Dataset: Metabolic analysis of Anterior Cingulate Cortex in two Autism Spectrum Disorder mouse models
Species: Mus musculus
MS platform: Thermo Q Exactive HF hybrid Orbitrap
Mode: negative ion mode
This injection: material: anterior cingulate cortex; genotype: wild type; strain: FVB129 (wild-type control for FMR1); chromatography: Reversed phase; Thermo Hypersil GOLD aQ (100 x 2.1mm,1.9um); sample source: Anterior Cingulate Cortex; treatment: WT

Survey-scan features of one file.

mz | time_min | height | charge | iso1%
372.9193 | 2.18 | 1.7e5 | - | -
303.0842 | 2.18 | 1.4e5 | - | -
235.0418 | 2.19 | 1.8e5 | - | -
412.9341 | 2.20 | 3.3e5 | - | -
176.9708 | 2.20 | 2.1e5 | - | -
360.0014 | 2.20 | 1.6e5 | - | -
118.9331 | 2.21 | 1.4e5 | - | -
191.9843 | 2.21 | 8.1e5 | - | -
211.9291 | 2.21 | 1.3e5 | - | -
236.0360 | 2.23 | 2.3e5 | - | -
181.0511 | 2.23 | 1.2e5 | - | -
235.9090 | 2.24 | 2.9e5 | - | -
114.9344 | 2.26 | 7.0e5 | - | -
124.0408 | 2.26 | 2.9e5 | - | -
127.0153 | 2.26 | 2.2e5 | - | -
234.9092 | 2.28 | 1.6e5 | - | -
441.9972 | 2.29 | 1.9e5 | - | -
484.0081 | 2.29 | 1.0e5 | - | -
293.0321 | 2.30 | 3.2e5 | - | -
212.0909 | 2.30 | 2.7e5 | - | -
239.9133 | 2.30 | 2.5e5 | - | -
247.0265 | 2.30 | 4.5e5 | - | -
378.1212 | 2.30 | 2.7e5 | - | -
236.0422 | 2.30 | 2.3e5 | - | -
306.0500 | 2.31 | 9.9e5 | - | -
377.1235 | 2.31 | 1.4e5 | - | -
236.0351 | 2.31 | 1.3e5 | - | -
246.0287 | 2.31 | 3.1e5 | - | -
483.0103 | 2.31 | 1.6e5 | - | -
292.0342 | 2.31 | 1.2e5 | - | -
440.9995 | 2.32 | 1.3e5 | - | -
175.9630 | 2.32 | 1.2e5 | - | -
308.0443 | 2.33 | 3.2e5 | - | -
248.0237 | 2.33 | 1.1e5 | - | -
162.9314 | 2.33 | 5.0e5 | - | -
116.9063 | 2.33 | 2.5e5 | - | -
130.1132 | 2.34 | 2.5e5 | - | -
236.0393 | 2.34 | 2.8e5 | - | -
130.0826 | 2.34 | 1.4e5 | - | -
130.1150 | 2.35 | 2.7e5 | - | -
